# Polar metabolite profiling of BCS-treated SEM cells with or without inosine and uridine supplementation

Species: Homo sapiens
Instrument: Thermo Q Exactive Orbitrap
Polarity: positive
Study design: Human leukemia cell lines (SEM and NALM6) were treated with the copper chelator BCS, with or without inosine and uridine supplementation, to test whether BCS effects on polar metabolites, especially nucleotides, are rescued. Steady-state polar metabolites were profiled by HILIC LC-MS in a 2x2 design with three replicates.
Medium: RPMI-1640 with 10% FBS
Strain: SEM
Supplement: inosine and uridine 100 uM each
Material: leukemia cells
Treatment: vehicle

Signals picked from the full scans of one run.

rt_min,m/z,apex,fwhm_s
9.80,403.064,9.5e4,9
9.80,482.114,7.3e4,12
9.80,139.055,6.7e4,11
9.80,383.117,6.5e4,9
9.82,232.043,8.8e5,49
9.82,317.047,7.4e5,15
9.82,369.053,4.5e5,13
9.82,244.079,3.7e5,12
9.82,299.037,3.6e5,14
9.82,214.032,3.4e5,24
9.82,230.027,3.3e5,36
9.82,361.037,1.0e5,19
9.82,435.219,7.0e4,15
9.82,216.196,6.8e4,13
9.82,118.079,6.7e4,9
9.82,198.097,5.6e4,6
9.84,277.055,2.6e5,24
9.84,245.026,1.5e5,16
9.84,421.075,1.2e5,9
9.84,307.026,1.1e5,10
9.84,734.567,8.2e4,24
9.84,166.086,7.1e4,11
9.86,445.382,1.2e5,239
9.86,327.032,1.2e5,22
9.86,391.101,9.3e4,7
9.86,401.070,8.0e4,54
9.86,350.326,7.5e4,28
9.86,344.227,6.6e4,20
9.88,415.084,1.3e5,15
9.88,463.070,9.3e4,23
9.88,242.175,7.3e4,16
9.88,286.249,6.3e4,9
9.90,598.000,1.7e5,37
9.90,164.128,1.2e5,56
9.90,276.155,1.0e5,10
9.90,295.149,8.3e4,6
9.90,262.074,7.4e4,12
9.90,171.040,7.2e4,12
9.90,429.063,5.1e4,7
9.92,249.108,5.3e5,6
9.92,231.097,4.9e5,6
9.92,363.032,3.2e5,21
9.92,489.085,2.3e5,47
9.92,190.071,7.9e4,14
9.94,345.042,4.2e5,17
9.94,404.060,1.4e5,48
9.94,360.139,8.2e4,13
9.94,130.123,8.0e4,29
9.94,117.102,6.8e4,19
9.94,758.567,6.2e4,10
9.96,261.071,7.9e5,17
9.96,273.037,1.9e5,19
9.96,281.027,1.7e5,19
9.96,243.061,7.3e4,12
9.98,182.045,2.5e5,15
9.98,271.044,2.1e5,21
9.98,205.082,1.7e5,19
9.98,482.996,1.7e5,16
9.98,451.119,9.6e4,17
9.98,491.089,7.9e4,10
10.00,340.087,5.5e5,29
10.00,291.082,3.5e5,22
10.00,386.092,2.4e5,20
10.00,414.104,1.2e5,7
10.00,297.021,1.2e5,17
10.00,504.965,9.4e4,9
10.00,349.060,9.2e4,13
10.00,360.054,7.9e4,9
10.00,161.165,6.3e4,23
10.00,222.112,6.1e4,14
10.00,164.055,5.9e4,14
10.01,393.102,6.0e5,16
10.01,200.055,2.4e5,16
10.01,403.084,2.0e5,82
10.01,155.034,1.5e5,23
10.01,323.060,1.1e5,19
10.01,218.066,1.1e5,26
10.01,452.103,1.0e5,37
10.01,171.005,9.9e4,13
10.01,407.081,8.7e4,23
10.01,137.023,7.5e4,8
10.01,176.055,6.5e4,12
10.01,294.101,6.4e4,12
10.03,259.044,6.3e5,14
10.03,249.060,3.6e5,16
10.03,227.055,3.4e5,13
10.03,476.033,1.6e5,14
10.03,241.032,1.1e5,13
10.03,313.066,9.8e4,19
10.03,396.094,9.0e4,14
10.03,215.066,7.8e4,23
10.03,308.069,7.3e4,19
10.03,468.004,6.8e4,7
10.03,292.066,6.6e4,9
10.05,447.018,8.2e5,13
10.05,275.039,7.0e5,14
10.05,305.050,6.5e5,21
10.05,350.071,4.2e5,24
10.05,446.022,2.1e5,9
10.05,469.000,2.1e5,12
10.05,287.039,1.8e5,35
10.05,167.034,1.7e5,17
10.05,349.087,1.4e5,23
10.05,426.068,1.3e5,40
10.05,361.076,1.3e5,19
10.05,286.055,1.3e5,17
10.05,411.113,1.1e5,21
10.05,225.039,1.1e5,20
10.05,139.039,1.1e5,13
10.05,448.119,9.6e4,28
10.05,233.065,9.6e4,31
10.05,169.013,8.3e4,8
10.05,173.044,8.1e4,16
10.05,480.989,7.9e4,5
10.05,371.315,7.6e4,15
10.05,183.029,7.3e4,13
10.05,247.044,6.8e4,9
10.05,240.050,6.4e4,10
10.07,589.044,6.8e5,14
10.07,304.066,5.7e5,19
10.07,348.055,5.4e5,17
10.07,219.050,4.9e5,15
10.07,441.066,4.8e5,48
10.07,363.091,4.4e5,37
10.07,184.067,3.9e5,16
10.07,567.061,2.4e5,16
10.07,458.022,2.1e5,8
10.07,213.039,2.0e5,17
10.07,201.039,1.9e5,21
10.07,243.050,1.8e5,21
10.07,611.025,1.6e5,15
10.07,233.015,1.5e5,26
10.07,196.060,1.5e5,27
10.07,265.055,1.1e5,10
10.07,331.076,1.0e5,28
10.07,175.043,1.0e5,17
10.07,228.050,9.9e4,26
10.07,424.108,9.4e4,34
10.07,683.069,8.7e4,6
10.07,113.023,8.3e4,26
10.07,197.044,7.0e4,7
10.07,774.634,6.6e4,20
10.09,258.060,2.3e5,29
10.09,200.040,2.2e5,22
10.09,426.991,1.7e5,19
10.09,288.071,1.1e5,24
10.09,438.095,1.0e5,33
10.09,91.054,1.0e5,209
10.09,124.024,9.4e4,20
10.09,403.118,7.7e4,7
10.09,166.086,7.0e4,7
10.11,335.058,3.4e5,19
10.11,279.071,3.1e5,29
10.11,330.103,2.8e5,15
10.11,334.076,2.6e5,16
10.11,379.086,1.0e5,33
10.11,381.102,1.0e5,31
10.11,344.227,7.8e4,15
10.13,97.028,2.3e5,16
10.13,345.081,1.4e5,34
10.13,97.027,1.0e5,23
10.13,155.107,7.7e4,30
10.13,144.029,7.6e4,77
10.13,300.092,7.0e4,13
10.15,366.065,2.7e5,34
10.15,484.129,1.8e5,40
10.15,274.055,1.7e5,28
10.15,740.995,1.1e5,16
10.15,439.019,1.0e5,17
10.15,241.067,1.0e5,28
10.15,128.143,8.4e4,98
10.15,912.003,7.9e4,13
10.15,172.116,7.4e4,67
10.17,261.060,5.1e5,24
10.17,214.091,5.0e5,181
10.17,295.065,2.3e5,15
10.17,191.019,2.0e5,21
10.17,416.001,1.5e5,28
10.17,482.405,1.1e5,87
10.17,310.076,1.1e5,42
10.17,175.071,1.0e5,9
10.17,337.171,9.9e4,21
10.17,314.146,9.8e4,132
10.17,147.029,9.8e4,27
10.17,123.080,9.5e4,108
10.17,320.060,9.0e4,38
10.17,214.099,8.7e4,75
10.17,245.076,6.7e4,10
10.19,245.065,1.4e5,30
10.19,137.065,1.4e5,28
10.19,81.998,1.2e5,19
10.19,212.085,8.3e4,126
10.21,231.097,6.9e5,6
10.21,249.108,6.1e5,8
10.21,321.092,5.7e5,10
10.21,257.076,5.7e5,15
10.21,303.082,4.8e5,16
10.21,247.092,4.2e5,8
10.21,319.076,3.2e5,8
10.21,277.102,3.1e5,6
